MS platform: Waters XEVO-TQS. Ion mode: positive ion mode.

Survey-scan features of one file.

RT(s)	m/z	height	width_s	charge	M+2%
378	833.441	7.8e7	6	-	-
378	447.257	7.8e7	6	-	-
378	492.011	7.8e7	6	-	-
378	513.395	7.8e7	6	-	-
378	447.577	7.7e7	6	-	-
378	787.923	7.7e7	6	-	-
378	491.947	7.7e7	6	-	-
378	701.046	7.6e7	8	-	-
378	490.986	7.5e7	6	-	-
378	700.790	7.5e7	8	-	-
378	701.174	7.5e7	8	-	-
378	469.090	7.5e7	6	-	-
378	513.587	7.5e7	6	-	-
378	700.854	7.5e7	8	-	-
378	447.513	7.4e7	8	-	-
378	513.907	7.4e7	6	-	-
378	513.523	7.4e7	6	-	-
378	789.523	7.4e7	12	-	-
378	833.377	7.3e7	6	-	-
378	469.026	7.3e7	8	-	-
378	469.922	7.3e7	12	-	-
378	468.962	7.3e7	6	-	-
378	447.705	7.3e7	6	-	-
378	656.551	7.3e7	8	-	-
378	655.975	7.2e7	8	-	-
378	513.331	7.2e7	6	-	-
378	745.413	7.2e7	8	-	-
378	745.349	7.1e7	8	-	-
378	513.715	7.1e7	6	-	-
378	469.154	7.0e7	6	-	-
378	447.641	7.0e7	6	-	-
378	831.968	7.0e7	8	-	-
378	447.769	6.9e7	6	-	-
378	468.898	6.9e7	6	-	-
378	491.114	6.8e7	6	-	-
378	513.267	6.8e7	6	-	-
378	469.986	6.7e7	6	-	-
378	701.238	6.7e7	8	-	-
378	447.321	6.7e7	6	-	-
378	513.651	6.7e7	6	-	-
378	699.894	6.6e7	8	-	-
378	833.505	6.5e7	6	-	-
378	656.935	6.5e7	8	-	-
378	656.615	6.4e7	8	-	-
378	789.587	6.4e7	6	-	-
378	743.876	6.4e7	8	-	-
378	701.302	6.3e7	8	-	-
378	447.193	6.3e7	6	-	-
378	447.833	6.3e7	6	-	-
378	657.000	6.2e7	8	-	-
378	656.871	6.2e7	8	-	-
378	656.808	6.2e7	8	-	-
378	513.843	6.2e7	6	-	-
378	656.679	6.2e7	8	-	-
378	745.477	6.1e7	8	-	-
378	447.128	6.1e7	8	-	-
378	655.911	6.1e7	8	-	-
378	468.833	6.0e7	6	-	-
378	513.139	6.0e7	6	-	-
378	701.366	6.0e7	8	-	-
378	657.064	6.0e7	8	-	-
378	490.858	6.0e7	6	-	-
378	657.128	6.0e7	8	-	-
378	490.922	6.0e7	6	-	-
378	833.569	5.9e7	6	-	-
378	447.064	5.8e7	6	-	-
378	656.743	5.8e7	8	-	-
378	535.548	5.7e7	6	-	-
378	789.715	5.7e7	6	-	-
378	612.184	5.7e7	8	-	-
378	513.075	5.6e7	6	-	-
378	535.420	5.5e7	6	-	-
378	833.633	5.5e7	6	-	-
378	535.484	5.5e7	6	-	-
378	789.651	5.5e7	6	-	-
378	513.203	5.5e7	6	-	-
378	514.036	5.4e7	6	-	-
378	611.992	5.4e7	8	-	-
378	612.440	5.4e7	8	-	-
378	535.612	5.4e7	6	-	-
378	745.541	5.4e7	6	-	-
378	612.248	5.4e7	8	-	-
378	612.120	5.3e7	8	-	-
378	447.000	5.2e7	6	-	-
378	513.972	5.1e7	6	-	-
378	657.192	5.1e7	8	-	-
378	535.356	5.0e7	6	-	-
378	535.676	5.0e7	6	-	-
378	612.056	5.0e7	8	-	-
378	833.697	4.9e7	6	-	-
378	612.952	4.9e7	8	-	-
378	790.035	4.8e7	6	-	-
378	831.904	4.8e7	6	-	-
378	612.312	4.8e7	8	-	-
378	612.376	4.8e7	8	-	-
378	568.200	4.8e7	8	-	-
378	535.868	4.8e7	8	-	-
378	568.328	4.7e7	8	-	-
378	470.050	4.6e7	6	-	-
378	513.011	4.6e7	6	-	-
378	612.504	4.6e7	8	-	-
378	612.632	4.6e7	8	-	-
378	512.947	4.6e7	6	-	-
378	612.568	4.5e7	8	-	-
378	568.456	4.5e7	8	-	-
378	535.292	4.5e7	6	-	-
378	657.256	4.5e7	8	-	-
378	512.883	4.5e7	6	-	-
378	568.392	4.4e7	8	-	-
378	535.996	4.4e7	6	-	-
378	833.761	4.4e7	6	-	-
378	789.779	4.2e7	6	-	-
378	535.932	4.2e7	8	-	-
378	745.733	4.2e7	8	-	-
378	568.008	4.2e7	8	-	-
378	612.888	4.1e7	8	-	-
378	447.961	4.1e7	6	-	-
378	535.164	4.0e7	6	-	-
378	568.264	4.0e7	8	-	-
378	611.928	4.0e7	8	-	-
378	789.843	4.0e7	6	-	-
378	657.320	4.0e7	10	-	-
378	568.136	4.0e7	10	-	-
378	745.989	4.0e7	8	-	-
378	470.114	3.8e7	6	-	-
378	612.824	3.8e7	8	-	-
378	567.944	3.8e7	8	-	-
378	831.840	3.8e7	6	-	-
378	790.227	3.8e7	6	-	-
378	833.825	3.7e7	8	-	-
378	611.864	3.7e7	8	-	-
378	833.889	3.7e7	8	-	-
378	612.696	3.7e7	8	-	-
378	568.840	3.6e7	8	-	-
378	535.036	3.6e7	6	-	-
378	612.760	3.6e7	8	-	-
378	557.764	3.5e7	6	-	-
378	568.584	3.5e7	10	-	-
378	534.908	3.4e7	12	-	-
378	613.080	3.3e7	8	-	-
378	568.648	3.2e7	8	-	-
378	657.384	3.2e7	8	-	-
378	613.016	3.2e7	8	-	-
378	557.380	3.1e7	8	-	-
378	613.208	3.1e7	8	-	-
378	568.712	3.1e7	12	-	-
378	557.636	3.1e7	8	-	-
378	557.572	3.0e7	8	-	-
378	568.776	2.9e7	10	-	-
378	568.968	2.7e7	12	-	-
378	557.956	2.5e7	8	-	-
378	569.032	2.5e7	8	-	-
378	55.873	1.8e7	14	-	-
378	56.193	1.6e7	18	-	-
378	145.597	1.5e7	18	-	-
380	147.390	5.2e7	18	-	-
380	58.691	4.0e7	14	-	-
380	147.454	3.4e7	14	-	-
380	59.395	2.6e7	14	-	-
380	56.065	1.9e7	14	-	-
380	55.745	1.9e7	18	-	-
380	56.001	1.9e7	16	-	-
380	60.100	1.7e7	14	-	-
380	147.519	1.6e7	16	-	-
380	146.238	1.6e7	16	-	-
380	59.715	1.4e7	18	-	-
382	147.262	8.1e7	45	-	-
382	146.622	7.9e7	67	-	-
382	147.326	7.6e7	18	-	-
382	146.558	7.2e7	67	-	-
382	146.494	5.6e7	86	-	-
382	145.469	5.5e7	14	-	-
382	146.430	4.0e7	69	-	-
382	144.381	3.9e7	67	-	-
382	145.533	2.4e7	14	-	-
382	146.302	1.9e7	16	-	-
382	60.036	1.8e7	16	-	-
382	145.918	1.8e7	22	-	-
382	59.779	1.6e7	16	-	-
382	59.908	1.5e7	16	-	-
382	146.110	1.5e7	22	-	-
382	145.853	1.5e7	20	-	-
382	60.228	1.5e7	14	-	-
382	145.982	1.4e7	20	-	-
384	146.686	8.3e7	69	-	-
384	147.198	8.2e7	65	-	-
384	59.139	5.6e7	14	-	-
384	58.947	5.2e7	16	-	-
384	59.011	5.1e7	16	-	-
384	58.819	4.9e7	16	-	-
384	59.203	4.5e7	16	-	-
384	58.627	4.3e7	14	-	-
384	59.267	4.2e7	16	-	-
384	59.331	4.0e7	14	-	-
384	58.563	3.4e7	14	-	-
384	146.366	2.4e7	16	-	-
384	144.316	2.4e7	18	-	-
384	56.129	2.2e7	16	-	-
384	59.972	1.9e7	14	-	-
384	55.809	1.9e7	16	-	-
384	55.937	1.8e7	16	-	-
384	60.164	1.6e7	20	-	-
384	59.844	1.5e7	20	-	-
384	145.789	1.2e7	43	-	-
384	181.203	9.4e6	12	-	-
384	236.019	8.3e6	12	-	-
386	234.098	8.7e6	10	-	-
386	233.714	8.6e6	10	-	-
386	344.875	6.9e6	8	-	-
388	287.887	1.1e7	8	-	-
388	233.649	1.0e7	10	-	-
388	227.246	9.3e6	31	-	-
388	235.571	8.2e6	10	-	-
391	235.763	1.0e7	10	-	-
391	235.891	1.0e7	10	-	-
391	233.970	8.4e6	12	-	-
391	235.635	8.0e6	8	-	-
391	226.798	6.5e6	29	-	-
391	233.521	6.1e6	8	-	-
395	218.729	1.1e7	29	-	-
395	227.182	8.8e6	31	-	-
395	226.926	7.8e6	29	-	-
395	226.734	5.3e6	14	-	-
397	147.839	4.3e7	10	-	-
397	147.903	4.2e7	8	-	-
399	655.975	8.4e7	14	-	-
399	657.896	7.7e7	16	-	-
399	656.103	7.3e7	20	-	-
399	658.536	6.8e7	18	-	-
399	657.960	6.8e7	14	-	-
399	658.728	6.7e7	16	-	-
399	658.600	6.5e7	14	-	-
399	658.984	6.5e7	18	-	-
399	658.664	6.4e7	18	-	-
399	658.024	6.2e7	12	-	-
399	658.856	6.2e7	18	-	-
399	658.792	6.1e7	18	-	-
399	658.920	5.9e7	18	-	-
399	658.088	5.7e7	20	-	-
399	659.112	5.7e7	12	-	-
399	659.048	5.5e7	20	-	-
399	658.152	5.3e7	20	-	-
399	658.472	5.2e7	18	-	-
399	658.408	5.1e7	18	-	-
399	658.216	4.8e7	20	-	-
399	658.280	4.8e7	14	-	-
399	659.176	4.6e7	18	-	-
399	659.240	4.6e7	18	-	-
399	148.095	4.3e7	10	-	-
399	148.031	4.2e7	12	-	-
399	147.967	3.7e7	12	-	-
399	659.624	3.6e7	14	-	-
399	659.752	2.7e7	14	-	-
399	88.344	2.4e7	8	-	-
399	363.764	2.1e7	16	-	-
399	659.881	1.9e7	16	-	-
399	363.828	1.7e7	16	-	-
399	363.956	1.5e7	20	-	-
399	363.892	1.5e7	16	-	-
399	364.212	1.5e7	20	-	-
399	364.084	1.4e7	20	-	-
399	364.276	1.4e7	20	-	-
399	660.329	1.4e7	14	-	-
399	364.148	1.3e7	20	-	-
399	660.841	1.2e7	14	-	-
399	660.905	1.2e7	10	-	-
399	661.033	9.5e6	12	-	-
399	661.289	9.0e6	10	-	-
401	363.508	5.6e7	18	-	-
401	659.304	4.2e7	16	-	-
401	363.572	3.5e7	16	-	-
401	659.560	3.5e7	14	-	-
401	659.432	3.4e7	14	-	-
401	659.689	3.2e7	14	-	-
401	363.636	2.7e7	18	-	-
401	358.129	2.5e7	10	-	-
401	659.816	2.5e7	14	-	-
401	56.129	2.3e7	16	-	-
401	55.809	2.3e7	16	-	-
401	56.001	2.2e7	16	-	-
401	363.700	2.1e7	18	-	-
401	55.616	1.9e7	14	-	-
401	654.311	1.9e7	18	-	-
401	56.193	1.7e7	16	-	-
401	364.020	1.4e7	20	-	-
401	60.292	1.4e7	10	-	-
401	660.649	1.4e7	16	-	-
401	55.552	1.2e7	10	-	-
401	364.596	1.1e7	14	-	-
401	279.178	1.1e7	33	-	-
401	83.092	1.1e7	10	-	-
401	364.340	1.1e7	20	-	-
401	55.488	9.1e6	10	-	-
401	82.772	8.5e6	10	-	-
401	654.247	8.3e6	10	-	-
401	661.353	7.2e6	8	-	-
403	358.257	4.4e7	14	-	-
403	358.193	3.6e7	14	-	-
403	55.873	2.2e7	16	-	-
403	55.937	2.0e7	16	-	-
403	56.065	2.0e7	16	-	-
403	55.681	1.9e7	12	-	-
403	358.065	1.8e7	10	-	-
403	660.585	1.4e7	12	-	-
403	358.001	1.3e7	10	-	-
403	357.937	1.2e7	10	-	-
403	252.028	7.6e6	12	-	-
403	74.190	7.2e6	8	-	-
403	73.805	6.8e6	8	-	-
405	58.819	5.0e7	14	-	-
405	58.883	4.8e7	16	-	-
405	58.755	4.5e7	14	-	-
405	58.691	4.0e7	14	-	-
405	58.563	3.0e7	14	-	-
405	60.100	1.7e7	16	-	-
405	59.523	1.1e7	10	-	-
405	73.998	7.7e6	8	-	-
405	832.993	6.5e6	10	-	-
407	59.011	5.0e7	16	-	-
407	59.075	5.0e7	14	-	-
407	58.947	5.0e7	14	-	-
407	59.139	5.0e7	14	-	-
407	59.203	4.5e7	16	-	-
407	59.267	4.2e7	16	-	-
407	59.331	4.0e7	14	-	-
407	58.627	3.6e7	14	-	-
407	59.395	2.7e7	16	-	-
407	145.469	2.3e7	10	-	-
407	55.745	2.2e7	16	-	-
407	56.257	1.9e7	14	-	-
407	58.499	1.7e7	14	-	-
407	60.036	1.6e7	14	-	-
407	278.794	1.4e7	33	-	-
407	279.242	1.3e7	33	-	-
407	279.370	1.2e7	31	-	-
407	59.587	1.2e7	10	-	-
407	279.434	1.1e7	31	-	-
407	279.498	1.1e7	29	-	-
407	279.562	9.6e6	27	-	-
409	146.494	2.3e7	12	-	-
409	144.381	1.8e7	12	-	-
409	269.125	1.2e7	10	-	-
413	365.108	1.6e7	8	-	-
413	365.172	1.5e7	8	-	-
413	365.300	1.5e7	8	-	-
413	365.236	1.4e7	8	-	-
413	364.724	1.3e7	8	-	-
413	365.044	1.3e7	10	-	-
413	278.922	1.2e7	33	-	-
413	279.050	1.2e7	33	-	-
413	364.660	1.1e7	16	-	-
413	227.054	1.0e7	33	-	-
419	543.999	8.5e7	10	-	-
419	543.039	8.4e7	8	-	-
419	542.911	7.9e7	12	-	-
421	803.800	8.4e7	6	-	-
421	806.424	8.4e7	6	-	-
421	673.709	8.3e7	8	-	-
421	671.789	8.2e7	8	-	-
421	806.488	7.4e7	6	-	-
421	673.773	7.0e7	8	-	-
423	540.542	8.4e7	6	-	-
423	629.342	8.3e7	8	-	-
423	629.406	8.2e7	8	-	-
423	673.901	8.0e7	8	-	-
423	540.606	7.8e7	6	-	-
423	539.966	7.6e7	6	-	-
423	540.798	7.5e7	6	-	-
423	540.862	7.2e7	6	-	-
423	627.805	7.2e7	8	-	-
423	673.837	7.1e7	8	-	-
423	539.901	7.1e7	6	-	-
423	674.029	7.1e7	8	-	-
423	629.598	6.9e7	8	-	-
423	540.670	6.3e7	6	-	-
423	629.982	5.1e7	6	-	-
425	58.883	4.4e7	8	-	-
425	58.755	4.1e7	8	-	-
425	58.691	4.0e7	8	-	-
425	58.627	3.3e7	8	-	-
427	147.326	4.7e7	18	-	-
427	59.011	4.6e7	8	-	-
427	58.947	4.4e7	8	-	-
427	58.819	4.3e7	8	-	-
427	59.139	4.1e7	8	-	-
427	59.267	3.8e7	8	-	-
427	59.203	3.8e7	8	-	-
427	59.331	3.4e7	8	-	-
429	363.508	4.4e7	31	-	-
429	145.469	4.1e7	8	-	-
429	147.390	4.1e7	8	-	-
429	363.572	2.9e7	31	-	-
435	678.063	8.3e7	6	-	-
435	635.040	8.3e7	8	-	-
435	677.999	8.2e7	6	-	-
435	634.976	7.8e7	10	-	-
435	590.864	7.7e7	8	-	-
435	590.928	7.7e7	8	-	-
435	590.992	7.0e7	8	-	-
435	546.752	6.8e7	8	-	-
